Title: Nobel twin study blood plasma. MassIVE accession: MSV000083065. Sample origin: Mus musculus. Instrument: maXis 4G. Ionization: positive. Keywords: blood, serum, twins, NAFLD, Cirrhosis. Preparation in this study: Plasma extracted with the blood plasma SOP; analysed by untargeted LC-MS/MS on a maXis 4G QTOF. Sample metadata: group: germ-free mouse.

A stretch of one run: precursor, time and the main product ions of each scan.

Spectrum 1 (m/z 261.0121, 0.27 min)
80.9491,100  82.9460,27  203.0540,19

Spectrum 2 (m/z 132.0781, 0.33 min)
77.0074,4  84.9601,7  85.0260,4  85.0870,5  90.0567,35  102.9689,5  115.0288,5  115.8413,4  116.0366,5  116.0739,3
121.9669,4  128.9837,4  132.0770,100

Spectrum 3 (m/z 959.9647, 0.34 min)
112.8969,15  194.9265,13  203.0540,100  232.9222,16  236.9605,12  285.0439,16  297.9404,14  358.8219,12  415.8401,14  476.7074,18
563.9610,16  592.8079,13  601.9147,12  674.8574,20  821.8868,14  922.0056,43  922.0897,12  958.0220,13

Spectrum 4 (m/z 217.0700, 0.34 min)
84.0514,8  90.0591,13  100.9945,15  118.0868,18  125.9849,8  128.9870,34  133.0905,7  143.9965,10  157.0449,7  165.0106,11
174.9950,34  175.9953,9  183.0178,26  193.0045,28  198.9604,7  209.0350,9  211.0173,13  217.0699,100

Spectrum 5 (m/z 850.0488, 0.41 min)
112.0530,4  203.0529,6  212.9165,5  217.9696,5  230.9273,5  245.9352,4  314.9906,5  319.9406,5  331.0213,5  339.9408,5
359.9480,4  562.4923,5  675.9813,11  695.9875,4  807.9994,100  809.0057,19  810.0097,8  850.0425,28

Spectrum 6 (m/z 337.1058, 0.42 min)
130.9749,14  134.0348,10  141.0465,11  148.0583,10  152.0078,17  156.9823,58  159.0272,32  169.0345,38  192.9625,10  193.0034,9
203.9703,11  217.9440,12  219.0191,22  235.0164,10  247.0156,12  266.0310,22  277.0257,9  337.1059,100

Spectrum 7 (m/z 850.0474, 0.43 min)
197.0576,4  226.0714,4  248.9188,4  261.9620,5  291.9375,4  319.9339,8  335.9558,4  362.9256,4  391.9303,4  431.9506,4
458.8943,4  460.9821,4  559.9125,4  628.0106,5  675.9753,18  808.0015,100  809.0100,13  850.0467,17

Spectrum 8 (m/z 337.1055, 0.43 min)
156.9811,19  169.0381,100  175.0237,7  192.9702,8  204.0671,7  207.9984,9  217.0110,7  235.0155,19  236.0180,6  247.0078,9
252.9473,6  258.9065,6  277.0283,8  285.0182,7  292.9622,15  328.9282,6  335.1811,8  337.1031,53

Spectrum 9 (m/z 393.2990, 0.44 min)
133.9835,10  136.0766,10  136.9302,15  139.0033,10  149.0226,10  170.0396,11  174.9925,23  185.9838,10  189.0403,10  207.0638,10
212.9692,9  264.8744,10  272.9411,10  275.0072,17  275.0335,10  290.9312,12  347.1942,9  393.3017,100

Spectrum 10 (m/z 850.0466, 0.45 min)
149.9500,3  203.0532,4  206.9625,4  212.9188,6  268.0541,4  298.9171,4  319.9377,4  320.0739,3  333.9477,4  361.0233,5
520.4586,4  635.9416,4  655.9750,8  675.9806,5  688.3698,4  807.9985,100  809.0131,20  850.0341,12

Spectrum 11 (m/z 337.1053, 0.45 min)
81.0346,10  133.0542,15  137.0456,14  141.0427,10  141.0698,9  155.9758,15  156.9809,16  159.0251,15  161.9578,12  165.9710,10
169.0349,100  190.9185,11  205.1227,10  221.0651,10  235.0151,19  298.9422,11  300.9357,10  337.1049,87

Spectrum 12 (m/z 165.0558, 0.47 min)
84.9607,15  90.9507,22  101.0611,12  103.0588,13  118.9432,66  119.0484,37  120.0517,13  121.0680,15  123.0464,100  133.0189,15
133.1337,20  136.9573,21  146.9352,21  147.0488,25  148.0681,21  148.9794,13  149.0163,13  154.0208,18

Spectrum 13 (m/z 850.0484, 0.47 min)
159.0325,7  224.9602,4  227.9280,6  245.9406,5  247.9340,6  287.9627,4  378.9220,6  452.9349,4  459.9988,4  471.9606,6
492.7116,4  556.4237,4  563.9766,7  620.3782,5  656.0231,4  675.9883,5  807.9974,100  808.9985,13

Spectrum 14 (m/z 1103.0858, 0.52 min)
136.0759,5  165.0568,13  182.0809,36  321.9432,3  433.9497,4  565.9525,5  675.9852,3  677.9711,12  723.8725,4  743.0406,4
771.8655,4  775.9783,5  789.9650,9  904.8610,4  921.8556,5  922.0068,100  923.0075,24  924.0393,4

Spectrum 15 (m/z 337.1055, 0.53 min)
86.1087,19  156.9849,22  160.0511,17  177.0679,24  182.9579,17  189.9580,15  193.0010,26  204.0605,29  207.1234,16  218.9330,15
251.0299,16  277.0185,16  278.0432,24  290.9801,17  295.0246,14  328.9450,14  335.2592,16  337.1011,100

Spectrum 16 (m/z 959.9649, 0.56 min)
154.0823,24  159.0271,21  239.0928,17  267.0504,17  336.8869,16  378.8642,17  450.9957,17  545.9309,19  560.9769,21  580.4865,17
654.9667,17  665.4021,17  677.9902,22  713.0598,19  881.9126,18  957.9937,100  958.0515,18  959.9554,18

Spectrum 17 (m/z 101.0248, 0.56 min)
79.0217,20  81.0162,19  88.0233,22  97.0299,18  101.0256,100

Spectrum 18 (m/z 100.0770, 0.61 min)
80.9749,3  80.9948,8  90.9466,3  100.0777,100

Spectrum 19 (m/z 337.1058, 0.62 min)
89.0616,16  132.1027,16  138.9859,16  144.9610,15  172.9978,13  174.9039,13  177.0225,12  186.9265,15  192.9600,12  193.0021,21
206.0135,20  209.1315,14  232.9540,22  279.2331,13  281.2143,15  284.0826,13  319.1570,14  337.1071,100

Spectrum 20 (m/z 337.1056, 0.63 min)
132.1148,9  142.9965,7  144.9370,9  161.0127,9  165.0108,10  167.8582,9  170.9162,8  176.9900,9  185.9527,15  190.0144,11
195.9811,10  200.9868,14  244.9422,10  292.9536,9  307.0546,9  319.9172,8  325.9019,7  337.1095,100

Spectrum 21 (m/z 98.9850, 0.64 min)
89.0142,13  90.9394,12  98.9864,100

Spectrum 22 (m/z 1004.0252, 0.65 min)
86.0983,18  228.9108,16  239.8716,12  400.7956,11  418.9237,20  484.2423,24  489.0306,18  661.8671,11  673.5592,16  673.7300,15
723.2858,23  790.9974,11  826.8401,16  856.7479,13  944.0010,100  944.8874,14  944.9966,24  945.0447,15

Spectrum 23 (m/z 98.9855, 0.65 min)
79.9827,11  80.9957,14  87.0034,12  97.0290,11  98.9868,100

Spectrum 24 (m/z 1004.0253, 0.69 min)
84.0014,5  88.1172,8  332.9644,7  342.8828,15  351.9570,12  391.9843,7  478.7427,7  668.2036,9  677.9847,7  720.6001,6
737.8167,6  753.4048,6  841.3277,7  922.0154,13  931.7515,6  943.9930,100  945.0026,21  945.9858,15

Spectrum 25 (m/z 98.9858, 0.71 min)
80.9397,4  80.9789,6  80.9969,9  82.0653,7  83.0863,9  90.9497,5  96.0108,4  98.9849,100

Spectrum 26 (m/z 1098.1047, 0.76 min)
120.9309,3  160.0765,100  161.0790,13  175.0469,4  177.1053,62  178.1098,4  182.9526,3  195.0200,5  425.9290,3  430.8952,3
575.3215,4  694.8419,4  830.1616,4  852.7244,4  922.0137,7  962.6953,3  1005.9485,3  1077.8455,3

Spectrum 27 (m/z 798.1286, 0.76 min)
117.0612,7  160.0768,100  161.0802,9  177.0662,5  177.1029,61  178.1064,26  393.3185,5  416.7812,5  425.8005,6  437.7945,6
523.9662,6  549.1377,6  598.4334,5  615.6530,5  622.0419,10  634.8187,6  643.0286,7  665.8638,6

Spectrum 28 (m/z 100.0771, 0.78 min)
98.9834,12  100.0775,100

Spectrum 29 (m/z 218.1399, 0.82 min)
84.9608,27  85.0298,56  125.9855,44  128.9866,13  130.9679,19  143.9950,24  148.9570,14  156.0130,13  157.0879,14  168.9231,12
170.9125,14  170.9817,16  175.0013,17  179.0014,19  195.0548,16  199.0275,15  200.9334,12  218.1405,100

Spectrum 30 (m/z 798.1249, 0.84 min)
132.0445,7  160.0788,100  161.0801,10  167.9401,7  177.1044,57  194.9773,7  226.9090,7  227.9576,9  350.8714,7  434.7153,7
540.0229,7  602.0118,6  621.9940,7  622.0272,18  628.7539,12  644.0082,7  666.6586,6  752.8840,7

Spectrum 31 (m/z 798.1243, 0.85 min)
115.0548,9  137.0421,8  160.0772,100  161.0780,26  177.1071,50  331.9623,12  369.3557,5  452.7920,8  541.8697,6  579.6103,7
622.0291,7  623.0335,13  642.2380,7  645.0073,6  716.9593,8  749.9488,6  757.9844,7  779.1639,8

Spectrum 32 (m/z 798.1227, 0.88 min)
90.0475,8  160.0778,100  161.0796,39  169.0897,9  177.1031,74  178.1063,7  181.0770,7  333.9109,8  348.7362,7  407.7445,11
440.4422,6  492.8167,7  518.0076,8  622.0161,29  635.8818,11  707.2371,7  714.5092,7  723.9738,7

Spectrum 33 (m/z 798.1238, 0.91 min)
132.0816,9  160.0774,100  161.0778,10  177.0811,8  177.1032,62  178.0351,6  256.8878,8  302.9518,7  334.9400,7  372.0260,6
469.4068,7  526.8143,6  622.0223,12  644.0084,6  667.4380,8  708.5424,6  725.1904,7  734.0803,6

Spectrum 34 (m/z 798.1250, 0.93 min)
83.0257,6  115.0355,4  131.0746,5  160.0753,100  177.1025,45  178.1095,4  346.7178,4  372.9851,6  416.9976,6  446.8471,4
512.8365,4  602.0112,4  622.0189,12  630.7897,4  644.0162,5  644.1492,4  653.9538,6  666.7330,4

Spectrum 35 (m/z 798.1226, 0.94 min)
160.0777,100  161.0809,7  177.1016,39  178.1027,9  228.9700,4  332.9152,4  435.8083,5  471.7639,6  494.7013,4  509.3947,5
512.1590,6  577.9292,6  622.0298,19  630.4110,4  644.0109,6  652.8065,4  672.8112,4  778.0097,4

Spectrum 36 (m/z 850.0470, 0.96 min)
149.9457,4  227.9224,9  228.9142,4  245.9273,4  247.9287,11  257.9359,5  285.0283,5  297.9283,4  359.9429,7  360.9429,4
429.9481,5  431.9456,7  675.9769,8  695.9807,7  807.9988,100  808.9995,8  810.0071,4  850.0386,25

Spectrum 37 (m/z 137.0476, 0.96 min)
90.9493,10  99.0004,10  100.9354,16  108.9576,10  118.9449,23  128.9435,8  137.0472,100

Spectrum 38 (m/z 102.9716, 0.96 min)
84.9605,100  88.0229,22  91.0258,14  97.0287,17

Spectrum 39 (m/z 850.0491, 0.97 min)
208.9387,6  227.9270,6  228.9097,7  229.9223,7  245.9406,12  269.9384,10  288.0049,6  299.9427,7  523.9620,6  532.3719,7
657.9180,6  675.9907,10  692.7870,7  695.8122,6  808.0015,100  809.0141,20  810.0040,6  850.0521,19

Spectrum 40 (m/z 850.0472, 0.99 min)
225.9319,10  227.9229,5  236.9623,9  245.9352,13  247.9254,5  248.9138,5  306.9876,6  338.1100,4  366.9851,4  541.9717,6
543.7806,6  650.7418,4  655.9764,6  676.9465,5  699.9887,4  807.9982,100  809.0110,15  850.0524,19

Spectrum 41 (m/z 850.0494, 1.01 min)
137.9948,4  203.9726,3  228.0469,4  234.9714,5  245.9297,4  340.9291,3  471.9594,3  501.0003,3  543.9719,4  544.9772,4
576.7844,4  675.9744,6  731.4495,5  807.8817,4  808.0011,100  809.0032,15  810.0325,4  850.0470,22

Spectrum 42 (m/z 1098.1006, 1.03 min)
160.0770,100  161.0817,14  177.1035,91  178.1078,12  922.0217,4  1005.9507,3

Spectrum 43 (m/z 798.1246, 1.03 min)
133.0531,3  142.0677,3  159.0359,3  160.0773,100  161.0802,8  176.9093,4  177.1028,26  178.1104,4  255.8258,3  274.9297,5
330.8803,4  332.7917,3  350.4150,5  504.7654,4  586.9067,3  622.0273,14  667.2990,3  682.7454,3

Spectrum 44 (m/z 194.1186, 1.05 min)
84.9621,100  102.9518,13  107.9586,16  121.0619,12  121.9651,13  126.0873,16  128.9855,23  130.9657,26  138.0663,23  147.0018,26
151.9469,12  164.9509,23  164.9849,22  168.9712,13  170.9644,21  172.9711,14  183.0228,34  194.1156,92

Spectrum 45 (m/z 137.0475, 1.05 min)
81.0156,13  89.9606,7  90.9498,20  100.9347,12  110.0387,5  117.9421,8  118.9207,15  118.9465,16  119.0397,18  120.9832,7
128.9916,7  132.0091,8  133.9781,10  134.9769,14  137.0453,100

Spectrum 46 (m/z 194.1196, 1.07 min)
82.9476,15  84.9605,65  100.9756,13  102.9778,19  107.9597,15  118.9385,22  128.9633,16  135.0457,45  136.9362,16  146.9379,15
146.9650,14  147.0047,21  158.9682,15  164.9483,26  164.9865,51  165.9523,17  166.9874,31  194.1171,100

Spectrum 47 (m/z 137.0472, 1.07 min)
93.0235,9  100.9219,8  103.9980,9  110.0128,10  110.0353,6  113.0370,5  118.9429,15  123.0031,7  126.9783,8  137.0468,100

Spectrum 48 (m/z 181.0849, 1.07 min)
95.9787,6  97.9684,11  106.9937,11  113.9650,29  128.9688,7  130.9642,5  135.1191,6  138.0641,5  139.9641,9  141.9611,43
144.9202,5  145.9341,12  146.9271,6  149.0151,6  159.9702,100  163.9438,13  164.9800,6  181.0841,34

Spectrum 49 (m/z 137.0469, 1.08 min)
108.9607,6  118.9437,14  119.0335,6  124.9979,10  128.9369,9  137.0476,100

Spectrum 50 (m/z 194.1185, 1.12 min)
84.9613,71  102.9495,9  102.9716,15  107.9592,11  118.9199,10  121.0332,11  131.0017,10  133.0868,11  145.9363,11  146.9393,22
146.9967,14  147.0308,14  148.9738,12  149.9585,11  164.9850,25  166.9848,19  167.9654,19  194.1202,100

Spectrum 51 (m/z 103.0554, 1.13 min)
84.9616,72  85.0374,3  86.9919,4  103.0558,100

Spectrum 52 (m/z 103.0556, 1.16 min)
76.0305,7  77.0394,14  81.0146,3  84.9607,81  86.9957,7  94.9925,7  103.0552,100

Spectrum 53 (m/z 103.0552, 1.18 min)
79.0187,4  83.9759,5  84.9616,76  88.0249,11  103.0558,100

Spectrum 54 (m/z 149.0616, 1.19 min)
84.9612,100  98.9752,3  99.0083,2  102.9709,16  103.0530,5  105.0721,2  114.9525,3  116.9760,3  118.9436,3  120.9859,2
121.9681,3  127.0129,3  130.9677,10  131.0496,2  132.0062,3  142.9877,3  149.0631,12

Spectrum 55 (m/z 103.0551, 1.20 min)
77.0405,5  81.0345,4  84.9607,51  85.0312,6  103.0563,100

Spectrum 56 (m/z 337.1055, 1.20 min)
83.0865,15  166.0875,34  172.8311,16  181.0947,16  184.9774,18  191.9073,18  204.0154,17  227.9260,17  228.9046,18  229.0200,18
238.1167,20  242.8865,18  274.0378,18  280.9499,22  309.9569,18  320.8711,21  325.3781,17  337.1072,100

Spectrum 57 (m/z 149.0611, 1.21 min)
84.9602,100  99.0022,2  102.9718,10  103.0541,9  104.0588,3  104.9696,2  105.0334,4  105.9644,2  112.9897,3  115.9698,3
121.0674,2  130.9388,3  130.9655,12  131.0467,3  132.0074,2  142.9889,4  143.9285,3  149.0615,4

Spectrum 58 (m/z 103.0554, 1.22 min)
84.9609,17  95.0505,5  100.0162,4  103.0553,100

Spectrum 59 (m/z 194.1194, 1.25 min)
83.0501,13  84.9606,70  129.0235,22  130.9687,26  133.0868,14  138.0698,21  144.9550,22  146.9679,18  148.9769,31  149.0125,15
151.9574,12  164.9878,41  166.9895,55  169.9663,21  174.9952,21  177.0085,19  182.9546,13  194.1209,100

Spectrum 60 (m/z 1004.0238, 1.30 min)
86.0958,9  88.1137,6  115.0379,14  125.9786,8  173.0787,10  175.9938,6  317.9383,7  323.9847,8  324.8793,6  340.8550,12
479.1664,9  701.7513,7  742.7731,9  785.9011,8  821.2252,8  850.1625,7  943.9929,100  944.9944,41

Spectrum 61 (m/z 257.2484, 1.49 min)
88.0776,10  111.0462,11  116.9560,9  174.1632,10  179.0743,14  179.1114,7  184.9926,13  190.9998,9  192.8875,10  200.9153,9
216.9805,8  221.0310,12  222.9760,8  223.0432,17  230.9364,10  239.0492,18  247.0835,7  257.2467,100

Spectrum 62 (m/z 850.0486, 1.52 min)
184.9665,5  227.9265,5  228.9119,5  245.9334,5  281.9032,5  319.9292,6  321.9722,5  324.9275,6  338.9271,6  356.9774,8
451.9557,6  471.9589,6  500.0192,5  675.9981,9  743.0038,5  807.9965,100  808.9951,32  850.0457,19

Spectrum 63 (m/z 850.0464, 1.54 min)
83.0234,4  129.9431,4  227.9265,8  267.0095,3  299.9315,4  328.8284,3  359.0663,5  359.9502,5  389.7092,4  430.9463,3
459.7935,5  543.9264,4  675.9751,4  756.6394,4  757.9814,4  807.9979,100  809.0062,10  850.0552,24

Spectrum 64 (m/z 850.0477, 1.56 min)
141.0315,4  175.0704,4  212.9099,4  227.9235,5  233.0814,5  299.9240,8  328.9638,4  387.9990,4  450.7463,5  461.9955,5
543.9522,7  676.0015,6  684.1789,5  695.0205,4  807.8994,4  808.0017,100  808.9943,12  850.0482,20

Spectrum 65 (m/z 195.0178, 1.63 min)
83.0258,17  84.9607,100  116.9886,21  130.9660,63  131.0060,41  135.0443,31  138.0673,44  147.0381,19  148.9786,47  149.0053,22
149.9528,31  153.1105,19  166.9881,100  167.9944,19  170.9651,18  177.0101,77  178.9341,19  195.0172,31

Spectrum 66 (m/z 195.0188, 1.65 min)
84.9606,100  98.9839,8  104.9991,6  109.9590,12  118.9213,6  123.0480,9  129.9950,12  130.9668,26  131.0067,9  136.9296,8
138.0671,9  139.0741,10  148.9876,17  149.0141,37  166.9903,25  168.0320,10  185.0330,12

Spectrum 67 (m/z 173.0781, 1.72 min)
84.9609,100  85.9652,10  97.0650,7  108.9211,6  109.9641,10  117.9354,8  121.0131,11  125.9543,5  125.9866,39  126.9307,6
126.9505,9  127.0123,12  143.9985,30  144.9612,9  146.8858,7  161.9961,8  169.9728,7  173.0802,14

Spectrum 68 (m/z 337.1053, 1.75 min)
149.0016,20  167.0057,17  175.0278,14  179.9173,16  202.1093,13  207.8813,18  208.0116,16  210.8536,18  210.9571,16  224.0343,17
228.9362,13  244.9491,17  254.9013,20  259.0307,17  296.8754,17  325.9527,20  335.0144,16  337.1008,100

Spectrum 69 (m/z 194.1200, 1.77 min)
84.9604,65  89.0596,21  107.9602,16  109.9599,15  131.0109,15  136.9302,33  138.0671,15  142.9569,20  148.9761,27  149.0119,22
151.9536,22  164.9862,50  166.9836,37  167.0284,25  171.9628,28  174.9879,14  176.9800,14  194.1190,100

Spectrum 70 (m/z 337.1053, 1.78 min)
97.0656,17  169.9642,12  203.0245,15  203.0515,12  211.9708,22  212.1332,25  248.9438,13  263.0005,12  263.1604,14  269.9937,19
290.8852,18  294.8888,13  302.9174,11  306.8844,15  314.9295,13  318.9315,20  321.1559,17  337.1058,100

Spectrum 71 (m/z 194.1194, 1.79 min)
84.9589,59  100.9950,29  107.9658,28  118.9414,27  124.0909,21  128.9891,36  130.9715,32  131.0030,54  133.0637,20  135.0470,36
138.0691,32  146.9779,41  146.9995,23  148.9748,34  149.9620,27  164.9869,85  169.9582,20  194.1198,100

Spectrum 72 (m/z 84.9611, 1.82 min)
84.9618,100

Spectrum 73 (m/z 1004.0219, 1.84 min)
416.3932,12  486.9534,8  547.7460,12  562.8801,8  567.9594,6  606.8605,7  668.7113,9  713.2518,8  770.6072,8  791.7085,9
797.2474,7  803.8765,8  806.2750,7  879.4727,8  882.9925,7  943.9999,100  945.0021,34  945.9249,8

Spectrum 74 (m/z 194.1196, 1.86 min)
84.9614,46  102.9517,21  130.9657,46  131.0037,29  135.0448,42  143.0031,22  146.9962,31  148.9782,21  148.9886,24  153.9495,25
164.9848,36  166.9849,24  167.0273,33  174.1904,22  177.0080,44  183.0225,22  184.0569,24  194.1195,100
